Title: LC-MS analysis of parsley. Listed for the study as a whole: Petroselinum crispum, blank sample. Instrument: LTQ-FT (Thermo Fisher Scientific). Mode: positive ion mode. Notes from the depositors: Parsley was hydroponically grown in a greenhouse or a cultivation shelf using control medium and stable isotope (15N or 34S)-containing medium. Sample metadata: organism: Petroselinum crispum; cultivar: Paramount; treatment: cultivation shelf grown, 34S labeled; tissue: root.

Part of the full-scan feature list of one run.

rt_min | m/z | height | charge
73.11 | 505.1632 | 7.4e5 | 1
73.24 | 655.2998 | 2.8e5 | -
73.29 | 403.2219 | 5.1e5 | 1
73.60 | 828.4249 | 2.6e5 | 1
73.60 | 651.4355 | 1.9e5 | -
74.03 | 366.1893 | 1.7e6 | 1
74.09 | 407.2535 | 3.4e5 | 1
74.53 | 939.3216 | 5.0e5 | 1
74.74 | 359.2323 | 2.0e6 | 1
74.74 | 739.4395 | 4.4e5 | 1
74.74 | 717.4571 | 3.5e5 | 1
74.74 | 381.2143 | 2.1e5 | 1
74.74 | 755.4121 | 1.9e5 | 1
75.01 | 317.1016 | 1.8e6 | 1
75.08 | 449.2164 | 6.6e5 | 1
75.08 | 700.3416 | 5.7e5 | 1
75.16 | 431.2059 | 2.1e5 | 1
75.23 | 287.0910 | 3.0e6 | 1
75.44 | 535.1957 | 6.2e5 | 1
75.44 | 746.2800 | 4.3e5 | 1
75.44 | 517.1849 | 3.6e5 | 1
75.44 | 711.2425 | 2.1e5 | 1
75.70 | 939.3217 | 4.7e5 | 1
75.75 | 719.5097 | 1.9e5 | 1
75.87 | 679.3892 | 2.2e6 | 1
75.87 | 696.4159 | 7.3e5 | 1
75.87 | 661.3785 | 6.1e5 | 1
75.87 | 517.3366 | 2.6e5 | -
75.87 | 499.3263 | 2.5e5 | 1
75.87 | 355.2838 | 2.4e5 | 1
76.22 | 417.1903 | 3.1e6 | 1
76.22 | 435.2009 | 1.6e6 | 1
76.22 | 833.3727 | 7.0e5 | 1
76.22 | 886.4200 | 6.3e5 | 1
76.22 | 399.1799 | 4.8e5 | 1
76.22 | 452.2276 | 4.6e5 | 1
76.22 | 815.3625 | 3.2e5 | 1
76.22 | 874.3993 | 1.7e5 | 1
76.28 | 939.3226 | 5.3e5 | 1
76.28 | 1113.4487 | 2.7e5 | 1
76.35 | 715.2740 | 8.0e5 | 1
76.35 | 591.2221 | 2.2e5 | 1
76.91 | 967.3325 | 3.1e5 | 1
76.91 | 962.3768 | 2.6e5 | 1
76.91 | 373.1276 | 2.1e5 | 1
76.91 | 495.1621 | 2.0e5 | 1
77.44 | 679.3891 | 2.0e5 | 1
78.06 | 419.2537 | 4.6e5 | 1
78.19 | 627.2217 | 3.0e6 | 1
78.19 | 1104.5091 | 5.1e5 | 1
78.24 | 478.2925 | 5.8e6 | 1
78.24 | 337.2735 | 6.3e5 | 1
78.24 | 955.5785 | 5.0e5 | 1
78.30 | 359.2325 | 5.3e5 | 1
78.51 | 937.3052 | 4.4e5 | 1
78.86 | 403.2222 | 1.2e6 | 1
79.05 | 655.3891 | 3.6e5 | 1
79.05 | 467.2745 | 2.3e5 | 1
79.46 | 1060.4575 | 1.1e6 | 1
79.46 | 1058.4622 | 1.8e5 | 1
79.61 | 478.2924 | 2.3e6 | 1
79.92 | 826.4101 | 2.4e5 | 1
80.50 | 826.4103 | 2.0e5 | 1
80.68 | 1003.4367 | 1.7e5 | 1
80.92 | 635.4411 | 2.1e5 | 1
81.48 | 520.3389 | 1.2e7 | 1
81.48 | 1039.6725 | 2.1e6 | 1
81.48 | 856.4207 | 2.3e5 | 1
82.25 | 939.3211 | 5.9e5 | 1
82.55 | 271.0962 | 1.3e6 | 1
82.55 | 203.0336 | 7.9e5 | 1
82.55 | 244.0601 | 2.7e5 | 1
82.78 | 373.2479 | 2.3e6 | 1
83.00 | 826.4101 | 2.1e6 | 1
83.09 | 520.3389 | 5.8e6 | 1
83.09 | 1039.6710 | 3.7e5 | 1
83.09 | 301.1795 | 2.0e5 | 1
83.36 | 939.3225 | 4.0e5 | 1
83.65 | 454.2923 | 1.7e6 | 1
84.21 | 522.2822 | 8.0e5 | 1
84.59 | 345.2533 | 1.8e6 | 1
84.59 | 689.4992 | 4.5e5 | 1
84.59 | 793.5117 | 2.0e5 | 1
84.79 | 449.2658 | 4.2e5 | 1
84.79 | 337.2733 | 2.5e5 | 1
85.18 | 343.2374 | 5.9e6 | 1
85.18 | 685.4674 | 1.8e6 | 1
85.18 | 791.4959 | 6.7e5 | 1
85.76 | 534.3629 | 2.3e5 | 1
85.94 | 301.1066 | 4.5e6 | 1
85.94 | 233.0441 | 3.5e6 | 1
85.94 | 601.2069 | 4.9e5 | 1
85.94 | 620.1798 | 3.5e5 | 2
85.94 | 749.3637 | 3.2e5 | 1
85.94 | 218.0207 | 2.2e5 | -
85.94 | 274.0706 | 2.1e5 | -
86.02 | 628.1660 | 3.1e5 | 2
86.02 | 770.2271 | 2.3e5 | 2
86.08 | 480.3072 | 2.2e5 | 1
86.76 | 1044.4619 | 1.2e6 | 1
86.76 | 1042.4655 | 2.3e5 | -
86.83 | 496.3398 | 1.8e5 | -
86.91 | 203.0337 | 3.7e6 | 1
86.91 | 962.2426 | 1.8e5 | -
86.98 | 271.0963 | 3.4e6 | 1
86.98 | 244.0603 | 1.5e6 | 1
86.98 | 755.4304 | 5.8e5 | 1
86.98 | 1022.7224 | 5.2e5 | 1
86.98 | 964.8217 | 2.3e5 | -
86.98 | 993.6975 | 2.1e5 | -
86.98 | 658.4272 | 1.9e5 | -
87.05 | 727.5073 | 1.3e7 | 1
87.05 | 969.6738 | 6.2e6 | 1
87.05 | 768.5348 | 5.5e6 | 1
87.05 | 485.3411 | 4.8e6 | 1
87.05 | 745.5178 | 3.7e6 | 1
87.05 | 709.4971 | 3.3e6 | 1
87.05 | 544.3785 | 2.9e6 | 1
87.05 | 599.3878 | 2.8e6 | 1
87.05 | 786.5443 | 2.4e6 | 1
87.05 | 987.6853 | 2.4e6 | 1
87.05 | 526.3674 | 2.0e6 | 1
87.05 | 951.6646 | 1.9e6 | 1
87.05 | 841.5543 | 1.6e6 | 1
87.05 | 671.4819 | 1.5e6 | 1
87.05 | 503.3516 | 1.4e6 | 1
87.05 | 467.3304 | 1.2e6 | 1
87.05 | 1010.7016 | 1.1e6 | 1
87.05 | 284.2006 | 9.6e5 | 1
87.05 | 1211.8462 | 7.9e5 | 1
87.05 | 581.3775 | 7.6e5 | 1
87.05 | 913.6498 | 7.2e5 | 1
87.05 | 1028.7116 | 6.7e5 | 1
87.05 | 617.3980 | 6.4e5 | 1
87.05 | 750.5233 | 6.2e5 | 1
87.05 | 640.4149 | 6.1e5 | 1
87.05 | 712.5062 | 5.8e5 | 1
87.05 | 859.5662 | 5.7e5 | 1
87.05 | 357.2210 | 5.2e5 | 1
87.05 | 762.5460 | 4.6e5 | -
87.05 | 653.4723 | 4.4e5 | 1
87.05 | 823.5455 | 4.2e5 | 1
87.05 | 573.3706 | 4.1e5 | 1
87.05 | 763.5383 | 3.7e5 | -
87.05 | 1229.8547 | 3.5e5 | -
87.05 | 470.3411 | 3.3e5 | 1
87.05 | 895.6377 | 2.9e5 | -
87.05 | 398.2473 | 2.9e5 | -
87.05 | 567.3959 | 2.8e5 | -
87.05 | 931.6585 | 2.8e5 | -
87.05 | 543.3619 | 2.7e5 | -
87.05 | 517.7185 | 2.6e5 | -
87.05 | 519.2118 | 2.4e5 | -
87.05 | 882.5825 | 2.4e5 | -
87.05 | 562.9512 | 2.2e5 | -
87.05 | 1083.7257 | 2.1e5 | -
87.05 | 225.1635 | 2.0e5 | -
87.05 | 266.1902 | 1.9e5 | -
87.05 | 429.3145 | 1.8e5 | -
87.05 | 562.0767 | 1.8e5 | -
87.05 | 325.2266 | 1.8e5 | -
87.12 | 508.3574 | 3.8e5 | -
87.12 | 689.4900 | 2.5e5 | -
87.12 | 804.5557 | 2.4e5 | -
87.12 | 614.4024 | 1.8e5 | 3
87.20 | 374.2320 | 2.7e5 | -
87.27 | 396.2377 | 9.0e5 | 1
87.27 | 379.2112 | 7.9e5 | 1
87.27 | 621.3789 | 4.6e5 | -
87.27 | 417.1676 | 3.0e5 | -
87.34 | 473.2144 | 3.0e5 | 1
87.34 | 468.2585 | 2.4e5 | -
87.43 | 433.2217 | 8.8e5 | 1
87.43 | 923.4389 | 2.7e5 | 1
87.87 | 854.4308 | 5.5e5 | 1
87.87 | 643.3619 | 1.8e5 | 1
87.93 | 401.1952 | 4.2e6 | 1
87.93 | 419.2058 | 2.2e6 | 1
87.93 | 436.2326 | 6.7e5 | 1
87.93 | 801.3836 | 3.4e5 | 1
87.93 | 441.1878 | 1.9e5 | 1
89.47 | 496.3394 | 3.4e6 | 1
89.47 | 991.6712 | 3.7e5 | 1
89.90 | 372.2165 | 3.6e5 | 1
90.07 | 810.4152 | 2.7e5 | 1
90.33 | 522.3547 | 2.1e6 | 1
90.41 | 834.6384 | 3.4e5 | 1
90.48 | 193.0857 | 2.4e5 | 1
90.64 | 840.4251 | 3.6e5 | 1
91.09 | 617.4314 | 2.3e5 | 1
91.51 | 810.4154 | 8.4e5 | 1
91.59 | 473.2529 | 3.0e5 | 1
92.67 | 474.3785 | 2.9e5 | 1
92.91 | 473.2528 | 2.7e5 | 1
93.30 | 522.3552 | 4.7e5 | 1
93.74 | 827.3831 | 2.6e5 | 1
94.85 | 326.2112 | 7.0e5 | 1
96.95 | 610.1843 | 2.9e5 | -
97.02 | 611.1847 | 1.9e5 | -
97.20 | 555.4201 | 2.2e5 | -
97.20 | 810.4160 | 1.9e5 | 1
97.37 | 328.2269 | 4.5e5 | 1
97.37 | 603.4156 | 3.5e5 | 1
97.37 | 531.3833 | 2.2e5 | 1
97.37 | 877.5982 | 2.0e5 | -
99.32 | 369.1694 | 1.9e5 | -
99.38 | 639.5552 | 3.0e5 | -
99.38 | 643.5860 | 2.9e5 | -
99.38 | 951.8429 | 2.0e5 | -
99.44 | 697.5333 | 2.3e6 | 1
99.44 | 471.3618 | 2.0e6 | 1
99.44 | 512.3882 | 9.1e5 | 1
99.44 | 738.5600 | 7.8e5 | 1
99.44 | 453.3509 | 7.4e5 | 1
99.44 | 715.5437 | 7.3e5 | 1
99.44 | 309.2323 | 6.7e5 | 1
99.44 | 783.6466 | 6.4e5 | 1
99.44 | 824.6730 | 3.9e5 | 1
99.44 | 756.5694 | 2.6e5 | 1
99.44 | 869.7602 | 2.3e5 | 1
99.52 | 268.2058 | 2.1e6 | 1
99.52 | 666.6030 | 7.8e5 | 1
99.52 | 640.5642 | 3.5e5 | -
99.52 | 282.2790 | 3.1e5 | 1
99.52 | 327.2711 | 2.0e5 | -
99.79 | 649.5582 | 2.0e5 | 1
100.12 | 475.3937 | 2.6e5 | -
100.28 | 603.4159 | 3.6e5 | 1
100.37 | 467.2794 | 3.7e5 | -
100.49 | 619.4477 | 2.0e6 | 1
100.49 | 409.2489 | 2.5e5 | 1
100.66 | 449.2686 | 3.8e5 | 1
100.81 | 936.6625 | 8.2e5 | -
100.81 | 409.2732 | 7.0e5 | 1
100.81 | 426.3002 | 3.9e5 | 1
100.81 | 454.3315 | 2.6e5 | 1
100.81 | 447.2294 | 2.5e5 | -
100.81 | 440.3156 | 2.1e5 | -
100.86 | 484.3056 | 9.9e5 | 1
100.86 | 950.5775 | 8.3e5 | 1
100.86 | 393.2435 | 3.3e5 | 1
100.86 | 505.2351 | 2.7e5 | 1
100.91 | 413.2448 | 2.0e5 | -
100.97 | 391.2629 | 2.3e6 | 1
100.97 | 436.3208 | 9.7e5 | 1
100.97 | 422.3053 | 4.1e5 | 1
100.97 | 408.2896 | 3.4e5 | -
100.97 | 429.2191 | 2.9e5 | 1
100.97 | 605.4324 | 2.4e5 | 1
100.97 | 819.4761 | 1.9e5 | -
101.03 | 937.6663 | 5.0e5 | -
101.15 | 409.2735 | 6.4e5 | 1
101.83 | 962.6787 | 2.1e5 | 1
101.91 | 810.4167 | 3.4e5 | 1
101.98 | 603.4161 | 5.1e5 | 1
101.98 | 391.2635 | 3.1e5 | 1
102.49 | 607.2556 | 1.0e6 | 1
102.71 | 666.6038 | 2.6e5 | 1
102.89 | 764.4102 | 2.9e5 | 1
103.08 | 538.3897 | 2.6e5 | 1
103.14 | 468.3475 | 3.8e5 | 1
103.14 | 423.2901 | 2.9e5 | -
103.14 | 454.3318 | 2.3e5 | -
103.22 | 425.2690 | 2.1e5 | 1
103.22 | 679.4335 | 2.0e5 | 1
103.35 | 500.3373 | 1.9e5 | -
103.61 | 609.2703 | 2.7e5 | -
103.87 | 600.4158 | 5.1e5 | 1
103.87 | 599.4101 | 3.9e5 | -
104.02 | 375.2682 | 1.8e6 | 1
104.02 | 807.5338 | 1.1e6 | 1
104.02 | 415.2609 | 7.8e5 | 1
104.02 | 431.2346 | 6.5e5 | 1
104.02 | 410.3053 | 6.1e5 | 1
104.02 | 823.5065 | 5.0e5 | 1
104.02 | 802.5761 | 4.1e5 | 1
104.02 | 438.3368 | 3.9e5 | 1
104.07 | 505.3315 | 2.4e5 | 1
104.12 | 837.5446 | 8.6e5 | 1
104.12 | 609.2710 | 5.0e5 | 1
104.12 | 589.4102 | 3.1e5 | 1
104.12 | 853.5154 | 2.9e5 | 1
104.18 | 423.2893 | 2.5e6 | 1
104.18 | 445.2715 | 8.6e5 | 1
104.18 | 468.3474 | 6.8e5 | 1
104.18 | 461.2453 | 5.7e5 | 1
104.18 | 454.3317 | 4.7e5 | 1
104.23 | 867.5546 | 8.4e5 | 1
104.28 | 962.6783 | 6.8e5 | 1
104.32 | 983.6080 | 1.7e5 | 1
104.42 | 967.6348 | 2.4e5 | 1
104.54 | 850.2528 | 3.1e5 | 1
104.88 | 594.5634 | 1.9e5 | 1
104.94 | 772.5939 | 1.4e6 | 1
104.94 | 777.5491 | 3.8e5 | 1
104.94 | 793.5231 | 3.5e5 | -
